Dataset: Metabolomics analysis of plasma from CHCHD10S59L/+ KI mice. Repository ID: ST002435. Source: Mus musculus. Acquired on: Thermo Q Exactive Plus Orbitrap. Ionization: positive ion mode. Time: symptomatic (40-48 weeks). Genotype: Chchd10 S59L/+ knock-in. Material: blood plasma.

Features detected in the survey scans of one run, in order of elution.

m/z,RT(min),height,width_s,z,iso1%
184.095,10.11,3.0e5,3,-,-
112.076,10.12,7.5e5,35,-,-
60.045,10.12,4.6e5,14,-,-
364.067,10.12,3.4e5,6,-,-
59.073,10.13,1.4e6,4,-,-
217.108,10.13,2.9e5,2,-,-
116.107,10.13,2.8e5,4,-,-
61.041,10.14,6.9e5,17,-,-
538.352,10.14,2.1e6,5,1,32
106.087,10.14,1.4e6,3,-,-
740.728,10.14,3.3e5,2,-,-
319.224,10.15,9.5e5,3,-,-
315.229,10.15,5.6e5,3,-,-
166.087,10.15,4.9e5,13,-,-
73.029,10.15,3.2e5,11,-,-
258.151,10.15,5.7e5,5,-,-
297.179,10.15,4.9e5,3,-,-
114.056,10.15,3.5e5,2,-,-
236.163,10.15,3.1e5,5,-,-
59.074,10.16,1.6e6,3,-,-
237.170,10.16,4.0e5,4,-,-
239.150,10.16,3.6e5,3,-,-
117.074,10.16,3.1e5,2,-,-
273.122,10.16,1.5e6,4,-,-
100.076,10.17,5.0e5,39,-,-
370.054,10.17,4.6e5,3,-,-
160.122,10.17,3.9e5,5,-,-
184.072,10.18,5.9e5,3,-,-
189.124,10.18,4.1e5,3,-,-
255.135,10.18,9.0e5,3,-,-
349.075,10.18,6.1e5,4,-,-
317.256,10.19,3.3e5,3,-,-
117.985,10.19,5.7e5,5,-,-
510.321,10.19,3.3e5,10,-,-
196.097,10.19,5.2e5,4,-,-
118.188,10.19,4.7e5,2,-,-
176.140,10.19,3.8e5,7,-,-
118.121,10.20,1.6e6,3,-,-
114.092,10.20,5.9e5,36,-,-
134.045,10.20,3.8e5,3,-,-
262.129,10.21,3.0e5,3,-,-
561.340,10.21,2.7e5,2,-,-
191.103,10.22,3.7e5,4,-,-
118.122,10.23,6.9e5,2,-,-
72.082,10.23,5.8e5,4,-,-
127.123,10.23,1.5e6,4,-,-
84.082,10.23,1.3e6,6,-,-
86.061,10.23,7.0e5,42,-,-
174.113,10.23,3.2e5,3,-,-
664.384,10.24,8.4e5,3,1,33
118.053,10.24,6.0e5,2,-,-
279.171,10.24,5.0e5,4,1,21
70.066,10.24,4.3e5,5,-,-
152.071,10.25,9.2e5,4,1,11
124.087,10.26,3.3e5,12,-,-
558.320,10.26,6.9e5,4,1,33
130.050,10.26,3.4e5,3,-,-
61.041,10.27,5.9e5,1,-,-
70.066,10.27,4.3e5,1,-,-
118.074,10.28,5.0e5,1,-,-
333.087,10.28,2.6e5,3,1,19
176.129,10.28,5.0e5,4,-,-
576.331,10.28,3.6e5,4,-,-
72.082,10.29,8.5e5,9,1,8
61.041,10.30,6.0e5,2,-,-
70.066,10.30,4.3e5,2,-,-
213.124,10.30,3.3e5,6,1,16
187.108,10.31,5.4e5,4,1,13
166.087,10.31,2.7e5,9,-,-
130.050,10.31,2.7e5,8,-,-
556.303,10.32,7.9e5,5,1,32
572.277,10.32,5.1e5,5,-,-
267.664,10.32,1.9e6,4,2,27
189.124,10.32,1.7e6,4,1,11
141.066,10.33,1.2e6,4,1,7
104.108,10.34,1.6e6,2,1,6
132.077,10.34,1.1e6,2,-,-
204.124,10.34,5.4e5,1,-,-
170.118,10.34,2.7e5,3,-,-
74.097,10.34,1.1e6,8,-,-
166.084,10.34,7.8e5,5,-,-
182.058,10.34,6.6e5,4,-,-
74.061,10.34,6.0e5,43,-,-
70.066,10.34,4.9e5,3,-,-
261.182,10.34,3.0e5,4,-,-
61.041,10.35,6.3e5,4,-,-
678.400,10.35,3.3e5,3,1,45
84.081,10.35,7.7e5,5,-,-
130.159,10.35,3.1e5,452,-,-
58.066,10.36,7.3e5,5,-,-
158.154,10.36,4.0e5,49,-,-
83.061,10.36,1.3e6,8,1,7
259.666,10.36,8.8e5,3,2,35
265.203,10.36,3.5e5,4,-,-
202.155,10.36,3.0e5,4,-,-
518.325,10.37,1.5e6,4,1,28
145.100,10.37,1.4e6,4,1,6
146.109,10.37,7.4e5,4,-,-
267.135,10.37,3.3e5,4,-,-
574.292,10.37,2.6e5,3,1,48
86.061,10.38,5.9e5,8,-,-
74.097,10.39,1.1e6,39,-,-
60.045,10.39,3.8e5,3,-,-
510.320,10.40,2.2e6,9,1,27
538.353,10.40,1.3e6,7,1,33
574.315,10.40,3.1e5,5,-,-
110.072,10.41,7.9e5,3,1,8
600.331,10.41,4.0e5,9,1,37
578.347,10.41,3.1e5,6,1,36
61.041,10.42,5.5e5,2,-,-
104.108,10.43,9.8e5,1,-,-
72.082,10.43,9.0e5,37,-,-
572.297,10.43,2.0e6,3,1,29
588.272,10.43,1.5e6,4,1,34
132.102,10.44,2.1e6,15,-,-
508.305,10.45,3.8e5,5,-,-
566.310,10.46,3.1e5,8,1,34
61.041,10.46,6.0e5,4,-,-
532.304,10.46,2.8e5,7,1,32
204.124,10.46,2.7e5,1,-,-
152.071,10.47,2.6e5,2,-,-
83.061,10.48,1.3e6,18,-,-
533.371,10.48,1.6e6,3,1,31
406.271,10.49,6.4e5,4,-,-
213.064,10.49,6.0e5,5,1,7
191.103,10.50,2.1e6,3,1,7
70.066,10.50,8.5e5,7,-,-
112.076,10.50,1.1e6,7,1,8
102.056,10.50,5.8e5,4,-,-
129.066,10.50,5.3e5,4,-,-
72.045,10.50,4.7e5,5,-,-
152.071,10.50,3.8e5,3,-,-
392.255,10.50,3.6e5,4,1,25
197.090,10.51,9.8e5,4,-,-
183.074,10.51,3.3e5,4,-,-
100.076,10.51,3.3e5,2,-,-
120.102,10.52,3.3e5,130,-,-
564.295,10.52,3.1e5,3,1,32
650.368,10.52,9.9e5,3,1,34
576.331,10.54,6.2e5,15,1,31
61.041,10.55,6.0e5,12,-,-
590.310,10.55,1.9e6,4,1,32
306.155,10.55,5.2e5,4,1,14
572.298,10.58,3.2e5,4,1,34
508.305,10.59,9.4e5,4,1,27
265.155,10.61,6.6e5,4,1,19
70.066,10.61,4.1e5,4,-,-
592.326,10.61,1.1e6,5,1,31
190.119,10.62,1.0e6,4,1,10
100.076,10.62,3.7e5,57,-,-
614.311,10.62,3.5e5,6,1,32
129.066,10.63,5.6e5,4,1,9
418.271,10.65,1.8e6,4,1,25
512.336,10.65,6.6e5,8,1,27
548.300,10.65,9.9e5,5,1,32
104.108,10.66,2.2e6,2,1,4
132.077,10.66,1.2e6,2,-,-
146.101,10.66,4.2e5,2,-,-
130.050,10.67,8.4e5,11,-,-
86.061,10.67,5.9e5,16,-,-
102.056,10.68,1.2e6,4,1,5
204.124,10.68,5.3e5,3,1,12
70.066,10.68,5.1e5,2,-,-
211.048,10.68,4.8e5,3,1,9
195.074,10.69,1.4e6,3,1,5
99.092,10.69,3.3e5,3,-,-
59.061,10.69,2.7e5,48,-,-
174.090,10.69,2.6e5,3,-,-
147.113,10.69,2.8e5,16,1,18
590.310,10.70,1.6e6,4,1,33
61.041,10.70,6.0e5,3,-,-
201.124,10.71,5.7e5,4,-,-
166.087,10.72,1.4e6,4,1,12
112.076,10.72,5.3e5,8,-,-
179.005,10.72,1.1e6,4,1,7
566.310,10.73,7.8e5,4,1,30
61.041,10.74,5.2e5,1,-,-
496.341,10.74,4.7e5,3,1,31
115.087,10.74,3.0e5,2,-,-
113.071,10.76,1.7e6,5,1,5
70.066,10.76,1.1e6,6,-,-
114.056,10.76,5.5e5,6,-,-
204.124,10.77,4.8e5,3,-,-
619.447,10.77,2.7e5,3,1,37
160.080,10.77,1.1e6,5,1,9
199.089,10.77,2.9e5,6,1,20
112.076,10.78,5.6e5,19,-,-
143.082,10.79,1.0e6,4,1,8
187.145,10.79,8.7e5,4,1,9
575.317,10.79,3.0e5,6,-,-
534.320,10.79,2.9e5,6,-,-
590.287,10.80,7.6e5,5,1,31
574.314,10.81,1.1e6,7,-,-
61.041,10.82,5.8e5,13,-,-
86.061,10.83,1.0e6,16,-,-
694.432,10.85,3.5e5,4,-,-
278.081,10.85,6.3e5,3,-,-
138.055,10.85,4.9e5,4,-,-
289.177,10.86,4.7e5,4,1,16
83.061,10.88,1.1e6,20,-,-
104.108,10.88,2.1e6,3,1,6
132.077,10.88,8.8e5,3,1,6
204.124,10.88,4.9e5,3,-,-
81.046,10.88,2.6e5,3,-,-
178.087,10.89,4.6e5,4,1,9
477.309,10.89,3.3e5,3,1,31
114.092,10.91,4.6e5,2,-,-
229.119,10.92,6.6e5,4,1,11
185.129,10.93,2.7e5,5,1,13
204.124,10.94,3.1e5,2,-,-
533.371,10.94,4.3e5,4,1,37
132.077,10.97,1.4e6,2,-,-
204.124,10.97,6.6e5,1,-,-
81.046,10.97,3.5e5,2,-,-
111.056,10.97,3.2e5,2,-,-
114.092,10.99,5.0e5,5,-,-
455.140,11.00,1.4e6,2,1,16
482.253,11.00,6.0e5,3,1,30
258.146,11.00,3.2e5,4,-,-
680.416,11.00,3.0e5,3,1,36
309.130,11.00,8.9e5,7,-,-
550.315,11.00,6.7e5,5,1,29
61.041,11.00,5.6e5,2,-,-
568.327,11.00,5.3e5,4,-,-
614.311,11.00,4.9e5,8,-,-
219.086,11.01,1.2e6,5,-,-
75.027,11.01,4.4e5,4,-,-
104.108,11.01,2.2e6,1,-,-
132.077,11.01,1.3e6,1,-,-
262.140,11.01,9.3e5,7,1,13
204.124,11.01,5.2e5,1,-,-
147.077,11.01,3.4e5,4,-,-
616.327,11.01,3.1e5,5,1,27
130.050,11.01,2.6e5,5,-,-
199.072,11.02,2.0e6,5,-,-
60.045,11.02,4.7e5,101,-,-
229.155,11.02,1.8e6,34,1,12
566.311,11.02,1.2e6,7,1,30
200.086,11.02,3.7e5,4,-,-
584.068,11.02,3.2e5,3,1,32
778.162,11.02,2.8e5,3,1,38
244.076,11.02,2.7e5,4,-,-
149.027,11.02,1.8e6,4,1,7
564.295,11.02,1.1e6,5,1,31
145.098,11.02,1.0e6,3,1,8
218.080,11.02,9.9e5,5,-,-
74.097,11.02,8.6e5,1,-,-
594.342,11.02,5.1e5,6,1,37
232.112,11.02,3.2e5,4,1,21
172.080,11.03,4.1e5,4,-,-
99.092,11.03,2.9e5,5,-,-
190.085,11.03,2.6e5,4,-,-
83.061,11.03,9.5e5,2,-,-
74.061,11.03,6.1e5,46,-,-
74.025,11.03,6.1e5,5,-,-
433.158,11.04,1.3e6,4,1,20
333.141,11.04,6.4e5,3,1,16
511.818,11.04,3.4e5,3,1,22
608.322,11.04,2.9e5,7,1,34
235.093,11.04,6.8e5,11,-,-
604.290,11.04,2.9e5,5,1,41
61.041,11.05,5.8e5,2,-,-
114.092,11.05,4.7e5,3,-,-
215.067,11.05,5.7e5,5,-,-
345.022,11.05,4.2e5,8,-,-
466.258,11.05,2.6e5,3,-,-
136.112,11.06,3.4e5,149,-,-
204.124,11.06,3.2e5,1,-,-
151.097,11.06,2.9e5,78,-,-
498.357,11.06,3.2e5,3,1,32
348.022,11.06,3.9e5,9,-,-
692.020,11.07,1.0e6,9,-,-
173.093,11.07,6.9e5,11,1,10
151.116,11.07,3.8e5,322,-,-
348.013,11.07,7.0e5,8,-,-
61.041,11.07,5.8e5,3,-,-
112.076,11.07,4.8e5,12,-,-
72.082,11.07,3.5e5,1,-,-
141.959,11.07,3.4e5,16,-,-
131.082,11.07,2.8e5,5,-,-
182.986,11.08,6.5e5,15,-,-
160.061,11.08,4.6e5,8,-,-
159.077,11.08,1.0e6,5,-,-
300.025,11.08,3.8e5,9,-,-
144.983,11.08,3.4e5,11,-,-
693.024,11.08,3.3e5,8,1,34
708.041,11.09,5.9e5,9,1,33
598.337,11.09,4.2e5,9,-,-
113.964,11.09,3.3e5,10,-,-
154.991,11.09,2.7e5,9,-,-
72.082,11.09,3.8e5,1,-,-
336.193,11.09,3.4e5,3,1,16
132.077,11.10,8.1e5,2,-,-
170.118,11.10,4.4e5,2,-,-
691.014,11.10,1.5e6,9,-,-
680.416,11.10,3.8e5,5,-,-
470.253,11.10,2.8e5,3,1,22
474.226,11.13,2.8e5,5,1,29
114.092,11.14,4.9e5,6,-,-
568.326,11.16,8.7e5,5,1,32
592.327,11.16,8.4e5,13,1,30
86.061,11.16,5.3e5,7,-,-
384.216,11.18,1.1e6,3,1,22
590.311,11.18,1.1e6,13,-,-
86.061,11.18,4.9e5,1,-,-
652.384,11.18,4.9e5,3,1,32
464.242,11.18,3.2e5,3,1,23
114.092,11.18,4.3e5,2,1,9
104.108,11.19,1.4e6,3,1,5
132.077,11.19,9.1e5,2,-,-
204.124,11.19,3.4e5,3,-,-
591.314,11.22,3.7e5,12,-,-
61.041,11.22,6.0e5,17,-,-
205.082,11.23,4.4e5,4,-,-
638.369,11.24,2.7e5,3,1,33
404.256,11.29,3.3e5,5,-,-
454.222,11.29,3.3e5,6,1,22
244.166,11.30,3.1e5,5,1,18
72.082,11.30,4.9e5,14,-,-
162.113,11.30,1.7e6,1,-,-
104.108,11.30,1.6e6,1,1,4
132.077,11.30,6.5e5,1,-,-
204.124,11.30,3.1e5,1,-,-
568.326,11.32,1.3e6,5,1,31
480.237,11.35,9.8e5,3,1,23
440.242,11.35,7.8e5,4,1,21
198.088,11.35,6.4e5,4,1,8
604.409,11.37,8.8e5,3,1,37
112.076,11.39,5.1e5,8,-,-
132.066,11.42,5.2e5,2,-,-
509.336,11.42,5.1e5,3,1,26
112.076,11.42,4.9e5,2,-,-
590.311,11.43,6.5e5,5,1,36
275.662,11.43,3.3e5,2,2,24
235.093,11.44,1.9e6,6,1,9
450.226,11.44,1.4e6,4,1,24
132.066,11.44,9.6e5,2,1,6
86.061,11.44,5.9e5,20,-,-
592.327,11.44,4.2e5,5,1,34
247.093,11.45,4.0e5,4,-,-
138.055,11.45,3.5e5,5,-,-
162.113,11.45,1.9e6,3,1,7
104.108,11.45,1.7e6,2,1,4
229.119,11.45,1.3e6,5,1,12
132.077,11.45,1.3e6,2,-,-
170.118,11.45,4.3e5,2,-,-
204.124,11.45,3.5e5,3,-,-
81.046,11.45,2.9e5,5,-,-
295.103,11.46,1.1e6,4,1,10
367.993,11.46,4.6e5,29,1,13
622.301,11.46,3.0e5,8,-,-
383.966,11.46,2.9e5,20,-,-
143.082,11.47,8.9e5,5,-,-
370.200,11.47,3.5e5,3,1,20
442.221,11.47,4.4e5,3,1,18
480.237,11.48,4.8e5,3,1,27
439.221,11.48,3.7e5,3,1,18
124.087,11.48,3.6e5,198,1,8
448.211,11.50,6.3e5,5,1,22
152.071,11.50,2.9e5,6,-,-
550.315,11.51,6.5e5,4,1,32
114.092,11.51,4.8e5,20,-,-
666.400,11.51,3.3e5,5,-,-
466.221,11.51,5.1e5,5,1,25
61.041,11.51,6.5e5,7,-,-
566.311,11.51,4.5e5,8,-,-
464.242,11.52,3.0e5,4,1,31
205.119,11.54,2.9e5,11,-,-
162.113,11.55,1.6e6,2,1,8
104.108,11.55,1.4e6,2,-,-
496.341,11.55,4.1e5,1,-,-
204.124,11.55,3.3e5,1,-,-
159.077,11.55,2.7e5,4,-,-
216.064,11.56,1.3e6,3,1,6
114.092,11.56,4.5e5,6,-,-
561.067,11.56,3.2e5,3,1,22
86.061,11.57,5.6e5,3,-,-
438.227,11.59,1.9e6,4,1,21
61.041,11.59,5.3e5,2,-,-
162.113,11.62,1.4e6,4,-,-
104.108,11.62,1.2e6,1,-,-
132.077,11.62,6.2e5,1,-,-
170.118,11.62,5.1e5,1,-,-
61.041,11.63,5.9e5,14,-,-
212.103,11.63,1.1e6,4,1,10
708.041,11.63,5.8e5,15,-,-
462.227,11.63,4.5e5,4,-,-
303.024,11.63,4.5e5,19,1,18
147.085,11.64,3.6e5,207,-,-
196.181,11.64,2.6e5,3,-,-
344.015,11.64,2.1e6,20,-,-
303.884,11.65,3.6e5,3,-,-
151.097,11.65,2.6e5,162,-,-
100.076,11.65,4.7e5,103,-,-
426.227,11.65,3.8e5,4,-,-
113.964,11.65,2.9e5,21,-,-
466.221,11.66,5.8e5,4,1,20
693.024,11.66,2.7e5,17,-,-
345.022,11.67,2.9e5,18,-,-
74.061,11.67,5.3e5,15,-,-
